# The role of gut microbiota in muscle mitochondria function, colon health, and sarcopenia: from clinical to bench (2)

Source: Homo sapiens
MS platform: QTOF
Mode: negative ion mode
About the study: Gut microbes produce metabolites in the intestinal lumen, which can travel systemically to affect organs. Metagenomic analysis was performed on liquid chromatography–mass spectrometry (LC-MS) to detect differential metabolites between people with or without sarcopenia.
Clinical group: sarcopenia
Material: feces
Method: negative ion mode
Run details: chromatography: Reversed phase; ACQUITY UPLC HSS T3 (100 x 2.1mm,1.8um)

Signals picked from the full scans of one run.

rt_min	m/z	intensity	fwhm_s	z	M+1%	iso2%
11.03	174.967	3.3e2	34	-	-	-
11.04	529.119	7.5e2	2	-	-	-
11.04	258.863	7.3e2	11	-	-	-
11.04	138.890	6.7e2	9	-	-	-
11.04	178.843	5.2e2	3	-	-	-
11.04	340.866	5.1e2	3	-	-	-
11.05	156.944	1.1e3	4	-	-	-
11.05	455.209	7.6e2	2	-	-	-
11.05	84.938	6.4e2	7	-	-	-
11.05	367.242	4.9e2	2	-	-	-
11.05	180.842	3.9e2	2	-	-	-
11.06	393.258	4.1e2	2	-	-	-
11.06	249.962	3.7e2	11	-	-	-
11.06	112.932	3.1e2	4	-	-	-
11.07	199.850	4.6e2	40	-	-	-
11.07	465.304	2.9e2	5	-	-	-
11.09	162.914	7.6e2	16	-	-	-
11.10	155.865	3.3e2	3	-	-	-
11.14	113.926	4.3e2	31	-	-	-
11.14	153.868	3.6e2	5	-	-	-
11.16	786.837	2.8e2	8	-	-	-
11.22	174.966	2.9e2	7	-	-	-
11.24	114.990	3.6e2	25	-	-	-
11.26	268.953	9.1e2	154	-	-	-
11.29	325.183	9.8e2	21	-	-	-
11.35	529.866	6.2e2	168	-	-	-
11.36	146.966	3.7e2	22	-	-	-
11.38	465.302	5.3e2	22	-	-	-
11.41	174.966	3.8e2	5	-	-	-
11.42	983.990	3.5e2	28	-	-	-
11.44	339.199	5.4e2	24	-	-	-
11.47	153.868	3.2e2	6	-	-	-
11.48	469.911	3.0e2	10	-	-	-
11.49	499.915	6.7e2	125	-	-	-
11.52	159.920	2.9e2	5	-	-	-
11.54	79.958	3.9e2	16	-	-	-
11.54	97.931	3.4e2	5	-	-	-
11.56	84.939	4.4e2	3	-	-	-
11.57	355.156	6.7e2	3	-	-	-
11.57	138.890	3.4e2	3	-	-	-
11.58	160.938	4.2e2	7	-	-	-
11.61	786.838	3.1e2	16	-	-	-
11.62	364.938	7.8e2	119	-	-	-
11.62	311.168	2.3e2	2	-	-	-
11.67	469.911	2.6e2	4	-	-	-
11.69	258.863	4.6e2	27	-	-	-
11.69	84.939	3.7e2	10	-	-	-
11.70	138.890	4.7e2	14	-	-	-
11.71	216.853	6.6e2	4	-	-	-
11.72	340.866	5.5e2	4	-	-	-
11.72	317.224	3.0e2	3	-	-	-
11.74	1036.991	6.3e2	224	-	-	-
11.75	97.932	3.7e2	10	-	-	-
11.76	650.865	5.8e2	170	-	-	-
11.78	60.988	5.4e2	127	-	-	-
11.78	162.914	3.9e2	11	-	-	-
11.81	363.941	9.2e2	146	-	-	-
11.81	612.893	4.8e2	106	-	-	-
11.82	340.866	3.7e2	3	-	-	-
11.82	190.944	3.7e2	4	-	-	-
11.82	216.853	3.6e2	3	-	-	-
11.82	114.990	3.4e2	29	-	-	-
11.82	628.869	2.7e2	3	-	-	-
11.84	393.276	5.2e2	3	-	-	-
11.84	234.819	4.1e2	17	-	-	-
11.91	249.963	4.4e2	60	-	-	-
11.92	110.984	9.5e2	162	-	-	-
11.93	226.978	7.5e2	54	-	-	-
11.96	514.891	1.0e3	198	-	-	-
11.97	269.248	3.7e2	4	-	-	-
11.99	500.912	4.9e2	146	-	-	-
11.99	174.967	3.8e2	22	-	-	-
11.99	983.988	3.0e2	7	-	-	-
12.00	520.908	9.4e2	117	-	-	-
12.01	204.970	5.9e2	76	-	-	-
12.01	634.887	5.5e2	159	-	-	-
12.01	469.911	2.5e2	5	-	-	-
12.04	248.901	4.6e2	6	-	-	-
12.06	284.931	6.2e2	126	-	-	-
12.06	156.944	6.9e2	4	-	-	-
12.07	103.977	1.1e3	3	-	-	-
12.07	201.906	9.9e2	2	-	-	-
12.07	197.962	8.4e2	4	-	-	-
12.07	97.932	6.5e2	2	-	-	-
12.07	366.225	5.4e2	2	-	-	-
12.07	485.280	5.2e2	2	-	-	-
12.07	79.958	4.9e2	5	-	-	-
12.07	243.916	4.1e2	3	-	-	-
12.09	101.002	1.2e3	3	-	-	-
12.09	639.553	4.6e2	2	-	-	-
12.09	276.991	4.2e2	2	-	-	-
12.10	527.256	7.9e2	2	-	-	-
12.10	467.276	7.4e2	4	-	-	-
12.10	509.287	6.7e2	4	-	-	-
12.10	337.234	4.4e2	2	-	-	-
12.11	279.233	6.3e2	4	-	-	-
12.11	269.248	8.6e2	5	-	-	-
12.11	255.232	8.0e2	5	-	-	-
12.12	381.008	1.1e3	2	-	-	-
12.12	365.030	9.5e2	2	-	-	-
12.14	157.035	1.1e3	4	-	-	-
12.14	346.011	9.9e2	2	-	-	-
12.14	397.007	8.5e2	2	-	-	-
12.14	439.236	5.3e2	5	-	-	-
12.15	599.004	9.5e2	2	-	-	-
12.15	334.974	5.7e2	7	-	-	-
12.15	538.995	5.6e2	7	-	-	-
12.15	417.214	4.9e2	4	-	-	-
12.15	254.997	4.7e2	7	-	-	-
12.15	176.984	4.5e2	2	-	-	-
12.15	472.967	2.6e2	2	-	-	-
12.16	361.987	7.6e2	9	-	-	-
12.16	694.960	6.0e2	3	-	-	-
12.16	756.992	5.8e2	2	-	-	-
12.16	634.950	4.6e2	4	-	-	-
12.16	412.985	4.2e2	5	-	-	-
12.16	536.972	1.1e3	3	-	-	-
12.16	156.982	9.2e2	6	-	-	-
12.16	377.966	8.7e2	10	-	-	-
12.16	790.943	8.1e2	3	-	-	-
12.16	710.937	7.5e2	2	-	-	-
12.16	866.928	5.2e2	2	-	-	-
12.16	792.941	4.5e2	3	-	-	-
12.16	774.968	4.4e2	2	-	-	-
12.16	982.901	3.9e2	2	-	-	-
12.16	618.975	3.9e2	3	-	-	-
12.16	728.908	3.8e2	2	-	-	-
12.16	696.980	3.6e2	3	-	-	-
12.17	238.969	6.8e2	6	-	-	-
12.17	554.945	6.2e2	4	-	-	-
12.17	370.918	5.7e2	6	-	-	-
12.17	396.957	5.0e2	3	-	-	-
12.17	568.926	4.8e2	3	-	-	-
12.17	190.985	4.4e2	2	-	-	-
12.17	570.921	4.2e2	3	-	-	-
12.17	930.958	3.9e2	2	-	-	-
12.18	474.967	9.8e2	6	-	-	-
12.18	175.963	9.1e2	6	-	-	-
12.18	632.955	8.7e2	5	1	31	-
12.18	174.992	7.8e2	6	-	-	-
12.18	129.024	5.9e2	5	-	-	-
12.18	388.888	5.0e2	5	-	-	-
12.18	650.930	4.7e2	2	-	-	-
12.18	386.891	4.5e2	5	-	-	-
12.18	352.941	4.4e2	7	-	-	-
12.18	588.893	4.0e2	2	-	-	-
12.19	237.950	1.1e3	8	-	-	-
12.19	368.922	7.1e2	7	-	-	-
12.19	414.928	6.8e2	5	-	-	-
12.19	415.907	4.9e2	6	-	-	-
12.19	476.963	3.9e2	6	-	-	-
12.19	239.946	3.6e2	7	-	-	-
12.20	176.986	7.5e2	10	-	-	-
12.20	428.963	4.4e2	6	-	-	-
12.20	131.973	4.4e2	7	-	-	-
12.20	181.072	4.3e2	6	-	-	-
12.21	212.927	8.8e2	9	-	-	-
12.21	379.961	7.8e2	9	-	-	-
12.21	316.978	4.6e2	9	-	-	-
12.21	177.957	4.4e2	4	-	-	-
12.21	202.987	4.0e2	5	-	-	-
12.21	270.974	8.5e2	12	-	-	-
12.21	381.957	5.0e2	8	-	-	-
12.21	413.911	4.5e2	6	-	-	-
12.21	221.025	4.5e2	4	-	-	-
12.21	395.940	4.0e2	6	-	-	-
12.22	190.979	4.5e2	8	-	-	-
12.22	510.907	3.1e2	5	-	-	-
12.23	172.979	3.2e2	3	-	-	-
12.24	204.000	8.7e2	8	-	-	-
12.24	231.978	5.9e2	6	-	-	-
12.24	263.035	3.9e2	4	-	-	-
12.25	352.917	1.0e3	8	-	-	-
12.25	143.991	3.2e2	2	-	-	-
12.26	274.917	6.6e2	10	-	-	-
12.26	350.947	5.7e2	12	-	-	-
12.26	370.889	5.0e2	7	-	-	-
12.26	103.977	4.7e2	6	-	-	-
12.26	101.002	3.8e2	7	-	-	-
12.26	151.918	3.3e2	2	-	-	-
12.26	150.938	5.2e2	8	-	-	-
12.26	372.885	4.5e2	9	-	-	-
12.27	188.883	6.5e2	7	-	-	-
12.27	214.896	5.4e2	9	-	-	-
12.27	215.902	4.1e2	5	-	-	-
12.28	61.989	1.2e3	7	-	-	-
12.28	129.870	4.8e2	7	-	-	-
12.28	194.881	3.1e2	7	-	-	-
12.29	276.930	6.7e2	6	-	-	-
12.29	212.901	5.5e2	8	-	-	-
12.30	178.951	4.2e2	9	-	-	-
12.30	114.949	3.6e2	8	-	-	-
12.30	159.940	3.4e2	6	-	-	-
12.30	167.904	2.7e2	5	-	-	-
12.31	201.957	9.9e2	6	-	-	-
12.31	240.924	8.9e2	5	-	-	-
12.31	213.905	5.4e2	6	-	-	-
12.31	186.886	4.9e2	7	-	-	-
12.31	206.974	4.1e2	2	-	-	-
12.32	279.233	5.7e2	26	-	-	-
